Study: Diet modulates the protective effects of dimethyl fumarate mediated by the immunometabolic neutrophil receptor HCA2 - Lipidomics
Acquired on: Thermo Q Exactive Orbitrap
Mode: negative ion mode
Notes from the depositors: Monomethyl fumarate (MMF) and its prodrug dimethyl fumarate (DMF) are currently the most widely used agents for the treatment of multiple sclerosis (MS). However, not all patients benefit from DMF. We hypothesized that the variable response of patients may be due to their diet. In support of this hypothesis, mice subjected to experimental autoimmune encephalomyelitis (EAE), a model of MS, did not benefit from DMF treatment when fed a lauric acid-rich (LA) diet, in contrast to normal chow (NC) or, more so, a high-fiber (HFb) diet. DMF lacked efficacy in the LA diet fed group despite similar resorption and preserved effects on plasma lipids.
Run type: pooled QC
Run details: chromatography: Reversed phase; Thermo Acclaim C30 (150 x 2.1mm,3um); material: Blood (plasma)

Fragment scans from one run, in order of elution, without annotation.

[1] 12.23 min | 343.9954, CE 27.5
91.9734	100
300.0041	85
256.0162	47
343.9948	40
196.1502	30
103.9217	25
67.9872	25
113.0541	24
171.0846	24
131.1368	23

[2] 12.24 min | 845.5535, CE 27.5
279.2330	100
280.2361	63
328.2344	37
297.2813	36
327.2346	34
91.9774	32
283.2439	23
298.2844	20
293.2508	20
294.2523	18
466.3285	14
467.3356	13
284.2446	12
777.5678	12
785.5980	12
839.5305	10
311.6864	9
168.0438	9
322.8405	9
248.2903	9
398.7872	8
100.9750	8

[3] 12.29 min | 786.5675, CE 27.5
279.2332	100
91.9775	14
280.2353	6
786.5674	6
438.8209	5
665.8330	4
565.1227	4
497.7351	4
111.0284	3
74.0002	3

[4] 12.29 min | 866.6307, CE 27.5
303.2343	100
91.9763	47
357.2801	36
520.3787	22
331.2645	16
852.5983	13
618.0647	12
564.1597	12
695.2061	11
340.9431	11
452.5421	11
422.3203	10

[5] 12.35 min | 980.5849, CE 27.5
112.9871	100
91.9738	30
327.2346	10
697.8448	9
184.9732	8
349.3464	7
221.8085	7
193.9232	7
259.7979	6

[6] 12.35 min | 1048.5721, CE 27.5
112.9869	100
91.9763	48
666.7418	14
132.8528	11

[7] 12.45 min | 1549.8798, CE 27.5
1481.8895	100
306.0833	50
328.0662	33
1174.7957	30
1480.8856	24
971.7239	17
303.2342	14
307.0878	13
158.0466	10
1482.8805	9
1173.7843	9
262.0924	8
867.0933	7
681.7897	7
113.0253	6
268.0464	6
250.6661	6
154.0517	5
164.6630	5
121.2259	4

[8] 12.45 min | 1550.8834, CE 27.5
1482.8954	100
306.0836	66
303.2334	49
1481.9012	32
1175.7946	25
328.0640	25
307.0884	22
696.4603	19
506.8126	18
270.0780	15
304.2418	14
158.0473	13
195.3248	11
175.9769	11
161.2024	10
117.8581	9
145.1409	9

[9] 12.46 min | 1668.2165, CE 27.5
305.2487	100
283.2655	40
796.5887	24
306.2523	17
797.5883	16
869.9460	9
778.3847	9
354.7485	8
393.0488	8
241.1265	7
382.6772	7
164.9351	6
126.9705	5
133.0547	5
147.3906	5

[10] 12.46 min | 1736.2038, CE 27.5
829.2740	100
305.2487	98
409.0642	84
447.1733	81
309.8388	75
169.2322	66
186.8347	55
127.3895	50
123.8331	47

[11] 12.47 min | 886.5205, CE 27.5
303.2328	100
91.9780	26
750.5424	24
91.9722	21
464.3180	11
320.3350	11
191.9183	10
77.9260	10
94.9175	9

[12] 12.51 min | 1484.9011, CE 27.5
306.0837	100
1484.8954	72
1432.5206	42
594.5605	38
504.7845	37
1152.8358	34
307.0864	33
1049.3600	33
479.4165	32
1008.0323	32
754.3248	32
1200.6741	31
615.2912	31
154.0266	29
375.2468	29
117.8411	27

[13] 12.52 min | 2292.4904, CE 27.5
1480.8818	100
306.0842	46
1481.8948	35
1173.7961	14
893.1697	12
1058.7346	11
1041.2483	11
1543.7205	10
350.6003	8
244.3641	7
210.6380	7

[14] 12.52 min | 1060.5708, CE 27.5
112.9871	100
91.9746	30
180.9744	7
911.5194	5
570.7817	5
477.8395	5
687.9396	5
135.9938	5
251.8469	5
201.8014	4
362.8558	4
214.2520	4
77.0623	4

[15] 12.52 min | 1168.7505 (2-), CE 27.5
305.2491	100
677.2174	96
354.6054	64
309.5354	57
210.8500	56
177.9780	48

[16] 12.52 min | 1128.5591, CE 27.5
112.9871	100
91.9782	55
91.9717	32
860.3440	14
1055.7742	12
180.9744	12
668.4766	11
347.0055	10
118.0170	10
91.9413	8

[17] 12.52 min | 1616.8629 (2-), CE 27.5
1480.8779	100
1173.8075	30
306.0854	30
2516.3262	18
2867.6958	18
2776.7139	17
328.0660	16
545.7803	13
759.5986	13
399.5659	12
474.6251	11
228.3642	9

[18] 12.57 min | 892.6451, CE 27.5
303.2326	100
91.9737	40
546.3937	12
582.8165	12
637.9907	10
503.3466	10
484.3131	9

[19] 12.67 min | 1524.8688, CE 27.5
1456.8964	100
306.0840	80
486.8053	27
340.6745	22
328.0650	22

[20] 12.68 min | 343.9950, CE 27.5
300.0047	100
91.9754	60
343.9956	41
250.1728	33
156.1770	29
169.7996	26

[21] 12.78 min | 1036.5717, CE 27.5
112.9871	100
91.9746	56
413.1953	8
307.2953	7
171.8373	7

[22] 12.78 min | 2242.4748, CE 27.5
1454.8716	100
306.0826	50
1455.8799	43
1147.7863	13
1383.3418	11
386.8580	8
289.2392	7
208.2776	7
161.4602	6
154.3886	6

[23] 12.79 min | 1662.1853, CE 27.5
1572.3043	100
917.6999	84
992.5665	82
740.7567	80
667.9170	73
567.3353	72
589.1302	71
254.1879	60
226.0142	59
280.7749	55
235.1386	48
204.1289	45
162.8520	45
141.4096	42

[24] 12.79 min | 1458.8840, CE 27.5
1458.8735	100
316.9796	51
824.1177	50
490.4141	46
162.1580	45
372.7010	43
306.0837	43
361.6845	42
204.9617	42

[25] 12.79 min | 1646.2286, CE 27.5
281.2492	100
309.2804	24
283.2649	23
305.2485	17
798.5961	17
796.6464	13
772.5908	12
233.9056	8
397.1246	7
266.1382	7
202.5924	6
206.0968	6

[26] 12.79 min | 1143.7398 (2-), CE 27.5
1373.4330	100
1233.2555	90
1495.8566	86
1166.9862	86
1228.2034	85
281.2495	85
521.4620	82
561.7377	75
419.2722	72
264.4575	65
341.6605	63
214.7433	57

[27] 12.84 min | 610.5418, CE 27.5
91.9767	100
52.8421	24
528.9265	24
107.0121	23
60.7137	19

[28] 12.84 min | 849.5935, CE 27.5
61.9883	100
91.9741	52
281.2489	9
779.1235	8
96.9121	5
60.0571	5

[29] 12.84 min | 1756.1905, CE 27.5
281.2512	100
1268.7803	83
495.4424	79
1228.4136	74
348.3624	63
348.4143	56
239.5570	55
201.5919	55
186.3002	52
215.1665	52
235.0114	49
157.4491	39
138.5235	38
142.0211	37

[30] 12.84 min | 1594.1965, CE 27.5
281.2488	100
283.2640	85
255.2331	67
772.5944	62
746.5795	48
1555.1605	21
863.7521	16
992.4813	16
363.2709	15
263.6488	10
122.8328	8
114.4914	7

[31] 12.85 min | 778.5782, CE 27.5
91.9759	100
303.2340	86
329.2500	59
727.3733	26
144.0628	26
277.2993	22

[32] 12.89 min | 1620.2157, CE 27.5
281.2489	100
283.2644	34
772.5867	25
282.2520	22
773.5913	20
284.2677	6
508.3413	5

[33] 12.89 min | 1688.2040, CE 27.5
281.2491	100
773.5963	32
772.5886	32
283.2649	31
282.2533	24
1004.7235	18
774.3779	17
386.0071	16
418.6002	14
295.9214	13
156.9985	9
122.1397	9
150.9341	9
123.9175	9
128.0685	8

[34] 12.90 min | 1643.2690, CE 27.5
795.6394	100
281.2484	9
168.0439	8
283.2637	4
772.5913	3

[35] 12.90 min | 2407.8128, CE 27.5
281.2487	100
772.5881	49
283.2645	32
773.5906	9
508.3408	7
282.2520	5

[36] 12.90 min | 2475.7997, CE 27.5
281.2483	100
772.5951	50
283.2654	24
1487.2379	24
724.1680	23
1971.1525	23
588.7442	20
856.7388	20
337.8091	18
313.7627	18

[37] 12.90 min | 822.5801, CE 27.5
281.2487	100
283.2646	32
772.5973	7
508.3457	6
91.9728	5
91.9785	5
627.9952	4
751.5323	4
152.1855	4
341.2002	4
764.8071	4
205.7802	3
479.1278	3
359.8000	3
454.3681	3

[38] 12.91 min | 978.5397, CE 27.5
146.9399	100
91.9784	47
91.9719	37
102.9499	33
190.9292	29
952.9040	12
668.8827	12
207.1579	12
230.2761	12
485.0112	11
109.1367	10
146.1477	10

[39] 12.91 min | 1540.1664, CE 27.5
303.2338	100
304.2360	30
752.5657	20
471.8391	16
511.2910	16
856.3274	15
589.6138	15
598.8885	15
206.1167	14
156.0973	14
627.6918	14
281.9832	14
181.8556	13

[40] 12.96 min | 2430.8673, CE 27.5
795.6397	100
281.2487	21
796.6424	18
772.5862	11
283.2643	10
2392.4336	7
751.1660	6
530.4410	6
664.8865	5
548.0707	5
543.4810	5
306.1472	5
452.8196	5
414.9354	5
548.5029	5
168.0437	4
242.0904	4
229.4052	4
190.4974	4
202.0710	4
182.9696	3
185.7495	3

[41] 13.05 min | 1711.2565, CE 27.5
795.6379	100
796.6441	79
1520.2512	24
1384.8042	23
1187.9443	21
250.4613	16
154.4719	15
214.5738	14
168.0435	14
164.3638	12
134.0327	11
134.0219	11
142.3603	11

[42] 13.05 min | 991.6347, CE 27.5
112.9869	100
91.9739	47
795.6364	21
880.0778	10
974.7316	9
592.8364	9
142.0804	9
259.1509	8
171.9667	8
78.0430	7

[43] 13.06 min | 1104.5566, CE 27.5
112.9872	100
91.9730	42
180.9748	17
91.9792	12
248.9600	8
1052.9531	7
603.8998	6
316.9097	6
128.1031	5
203.1486	5
225.0333	5

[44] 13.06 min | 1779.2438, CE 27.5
795.6423	100
471.2368	46
694.2104	42
249.0309	39
420.2007	35
188.7735	32
131.8120	24

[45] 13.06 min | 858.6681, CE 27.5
281.2488	100
307.2639	61
309.2800	52
798.6469	47
279.2336	28
168.0441	25
91.9742	20
283.2637	18
311.2944	11
335.2943	9
305.2486	8
78.9595	7
469.3152	5
833.5512	5
255.2341	5
534.3615	5
253.2170	5
467.3582	4
638.4775	4
723.5814	4
211.0842	4
87.0384	4

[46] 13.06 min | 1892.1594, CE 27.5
1046.0544	100
248.9615	92
324.5313	69
284.4970	63

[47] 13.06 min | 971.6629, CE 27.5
91.9741	100
113.0259	55
112.9871	46
631.6982	25
351.9149	25
80.1125	21
96.8920	20
183.2257	19
111.1130	18

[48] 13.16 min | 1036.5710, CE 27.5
112.9871	100
91.9733	10
180.9741	6

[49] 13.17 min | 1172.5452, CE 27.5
112.9871	100
91.9760	48
248.9598	26
180.9750	14
862.2342	12
847.7929	12
397.1353	11
276.9441	10
267.0999	10
275.3133	9
92.1038	9

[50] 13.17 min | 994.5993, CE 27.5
112.9871	100
91.9737	15
473.9475	10
544.0920	9
612.6449	9
588.1262	8
346.4116	8
94.8640	8
419.3720	8
219.2705	7

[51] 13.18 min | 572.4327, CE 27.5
572.4334	100
91.9777	14
91.9726	11
214.7581	9
436.2026	8
309.1735	8
59.0367	8
147.0536	8
69.0723	8
51.9335	7

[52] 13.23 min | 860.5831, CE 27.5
308.2677	100
307.2645	77
309.2715	37
283.2679	29
284.2679	27
327.2351	21
800.6107	12
91.9725	12
285.2700	12
283.2385	9
280.2367	7
91.9788	7
168.0441	7
436.7363	6
807.6674	5
281.2486	5
302.7271	5
312.0615	5
247.8907	4

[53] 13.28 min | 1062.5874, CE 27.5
112.9871	100
91.9783	16
91.9724	16
180.9740	10
117.8554	8
306.9890	8
270.9839	8
353.0180	7

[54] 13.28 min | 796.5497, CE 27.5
279.2331	100
91.9748	23
168.0446	10
728.5671	8
466.3299	8
279.2621	7
686.3974	5
289.8027	5
305.2508	5
337.6901	4
384.8156	4
104.8859	4

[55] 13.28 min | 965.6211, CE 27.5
112.9873	100
91.9759	45
769.6278	30
914.6625	11
731.5709	10
296.0266	10
375.7589	10
458.4578	9

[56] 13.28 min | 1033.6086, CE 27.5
112.9871	100
91.9780	28
91.9721	18
142.1769	11

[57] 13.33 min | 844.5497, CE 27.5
91.9755	100
329.2496	73
89.0252	67
279.2319	55
464.3157	37
285.2586	25
554.3227	23
681.7817	23
760.0702	23
176.8366	22
705.2505	21
270.2787	21
96.0696	18
59.9320	18

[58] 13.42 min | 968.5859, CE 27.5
112.9871	100
91.9768	25
585.1914	8
305.2346	8
148.9559	7
925.0924	7
832.4587	6
135.8345	6
168.9095	6
108.1400	5

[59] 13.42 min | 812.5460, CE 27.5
281.2485	100
283.2643	24
91.9743	23
744.5614	9
150.0289	6
380.0084	5
387.8840	5
166.1821	5
127.0736	5
73.9428	4

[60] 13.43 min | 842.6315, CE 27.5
305.2494	100
333.2810	63
91.9725	41
91.9785	24
738.3864	20
601.0222	19
252.8701	17
813.1172	17

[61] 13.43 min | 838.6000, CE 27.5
331.2645	100
91.9725	21
91.9784	16
543.0899	10
228.0544	9
403.8503	9
324.0878	9
255.2865	8
96.8596	8
172.9891	8
77.9921	7

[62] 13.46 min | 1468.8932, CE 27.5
1468.8970	100
306.0825	97
1161.8007	42
158.0476	32
863.6780	26
222.9435	24
914.6019	24
262.0920	24
116.0364	20

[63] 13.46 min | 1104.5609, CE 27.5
112.9871	100
91.9755	50
151.9988	13
762.3408	12
180.9744	12
316.7662	12
567.7446	11
501.0847	11
